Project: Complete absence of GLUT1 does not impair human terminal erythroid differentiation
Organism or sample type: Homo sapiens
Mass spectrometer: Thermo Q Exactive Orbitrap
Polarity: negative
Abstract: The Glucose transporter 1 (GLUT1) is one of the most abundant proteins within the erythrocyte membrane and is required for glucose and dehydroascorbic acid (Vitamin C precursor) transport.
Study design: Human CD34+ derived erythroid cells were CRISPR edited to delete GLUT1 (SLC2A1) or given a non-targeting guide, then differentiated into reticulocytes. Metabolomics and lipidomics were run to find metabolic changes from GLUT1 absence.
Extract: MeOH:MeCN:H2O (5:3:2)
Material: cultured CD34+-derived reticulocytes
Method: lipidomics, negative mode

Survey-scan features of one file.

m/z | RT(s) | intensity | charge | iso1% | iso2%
186.8862 | 284 | 4.1e4 | - | - | -
197.9059 | 284 | 4.0e4 | - | - | -
214.9034 | 284 | 3.3e4 | - | - | -
177.9049 | 284 | 3.3e4 | - | - | -
249.8920 | 284 | 2.9e4 | - | - | -
359.0152 | 284 | 2.7e4 | - | - | -
152.9356 | 284 | 2.6e4 | - | - | -
147.8598 | 284 | 2.5e4 | - | - | -
215.9016 | 284 | 2.4e4 | - | - | -
197.9296 | 284 | 2.4e4 | - | - | -
179.9020 | 284 | 2.0e4 | - | - | -
169.8334 | 284 | 1.9e4 | - | - | -
127.8724 | 284 | 1.7e4 | - | - | -
299.0442 | 284 | 1.7e4 | - | - | -
206.9213 | 284 | 1.5e4 | - | - | -
176.9596 | 284 | 1.4e4 | - | - | -
227.9896 | 284 | 1.3e4 | - | - | -
210.9310 | 284 | 1.6e5 | - | - | -
190.8586 | 284 | 1.5e5 | - | - | -
219.9773 | 284 | 1.3e5 | - | - | -
192.8558 | 284 | 1.0e5 | - | - | -
176.9803 | 284 | 9.3e4 | - | - | -
212.9271 | 284 | 8.9e4 | - | - | -
238.9688 | 284 | 8.9e4 | - | - | -
197.8517 | 284 | 8.8e4 | - | - | -
144.8653 | 284 | 7.8e4 | - | - | -
195.8547 | 284 | 6.6e4 | - | - | -
203.9996 | 284 | 6.1e4 | - | - | -
237.9502 | 284 | 5.8e4 | - | - | -
204.9241 | 284 | 5.3e4 | - | - | -
341.1093 | 284 | 5.3e4 | - | - | -
217.8779 | 284 | 4.9e4 | - | - | -
176.8254 | 284 | 4.2e4 | - | - | -
244.8969 | 284 | 4.1e4 | - | - | -
178.9776 | 284 | 4.0e4 | - | - | -
434.2187 | 284 | 3.5e4 | - | - | -
199.8494 | 284 | 3.5e4 | - | - | -
295.8201 | 284 | 3.0e4 | - | - | -
132.8667 | 284 | 2.7e4 | - | - | -
202.9870 | 284 | 2.6e4 | - | - | -
157.0348 | 284 | 2.3e4 | - | - | -
376.9881 | 284 | 2.3e4 | - | - | -
392.9654 | 284 | 2.3e4 | - | - | -
322.8392 | 284 | 2.3e4 | - | - | -
134.8639 | 284 | 2.1e4 | - | - | -
192.9944 | 284 | 2.1e4 | - | - | -
337.2367 | 284 | 1.9e4 | - | - | -
201.8476 | 284 | 1.6e4 | - | - | -
353.9437 | 284 | 1.2e4 | - | - | -
299.0065 | 285 | 1.2e5 | - | - | -
283.0289 | 285 | 1.0e5 | 1 | 15 | 17
236.9920 | 285 | 8.4e4 | - | - | -
317.9765 | 285 | 6.9e4 | - | - | -
231.9434 | 285 | 4.3e4 | - | - | -
271.9410 | 285 | 4.2e4 | - | - | -
365.0320 | 285 | 3.4e4 | - | - | -
214.9237 | 285 | 2.9e4 | - | - | -
274.9622 | 285 | 2.8e4 | - | - | -
399.9797 | 285 | 2.8e4 | - | - | -
190.9854 | 285 | 2.7e4 | - | - | -
211.9190 | 285 | 2.6e4 | - | - | -
171.8845 | 285 | 2.6e4 | - | - | -
239.9457 | 285 | 2.6e4 | - | - | -
319.9537 | 285 | 2.1e4 | - | - | -
463.0130 | 285 | 2.0e4 | - | - | -
293.9328 | 285 | 1.7e4 | - | - | -
356.9651 | 285 | 1.6e4 | - | - | -
374.9380 | 285 | 1.6e4 | - | - | -
485.0035 | 285 | 1.4e4 | - | - | -
174.0012 | 285 | 1.3e4 | - | - | -
143.9904 | 285 | 1.8e5 | - | - | -
316.9792 | 285 | 1.1e5 | - | - | -
168.0019 | 285 | 6.2e4 | - | - | -
381.0097 | 285 | 4.9e4 | - | - | -
185.9105 | 285 | 4.6e4 | - | - | -
280.9788 | 285 | 4.2e4 | - | - | -
180.9229 | 285 | 4.1e4 | - | - | -
362.9822 | 285 | 3.7e4 | - | - | -
480.9856 | 285 | 3.3e4 | - | - | -
400.9773 | 285 | 2.7e4 | - | - | -
390.0013 | 285 | 2.7e4 | - | - | -
240.9785 | 285 | 2.4e4 | - | - | -
198.9752 | 285 | 2.3e4 | - | - | -
320.9716 | 285 | 2.3e4 | - | - | -
182.9207 | 285 | 2.2e4 | - | - | -
244.9528 | 285 | 2.0e4 | - | - | -
481.9834 | 285 | 1.9e4 | - | - | -
365.9565 | 285 | 1.7e4 | - | - | -
127.0001 | 285 | 1.7e4 | - | - | -
148.9692 | 285 | 1.7e4 | - | - | -
175.9618 | 285 | 1.6e4 | - | - | -
209.0794 | 285 | 1.3e4 | - | - | -
223.0199 | 285 | 1.9e5 | - | - | -
305.0235 | 285 | 1.8e5 | 1 | 10 | -
387.0267 | 285 | 1.2e5 | - | - | -
398.9823 | 285 | 8.0e4 | - | - | -
181.9371 | 285 | 5.3e4 | - | - | -
469.0297 | 285 | 4.0e4 | - | - | -
318.9740 | 285 | 3.7e4 | - | - | -
305.0599 | 285 | 3.6e4 | - | - | -
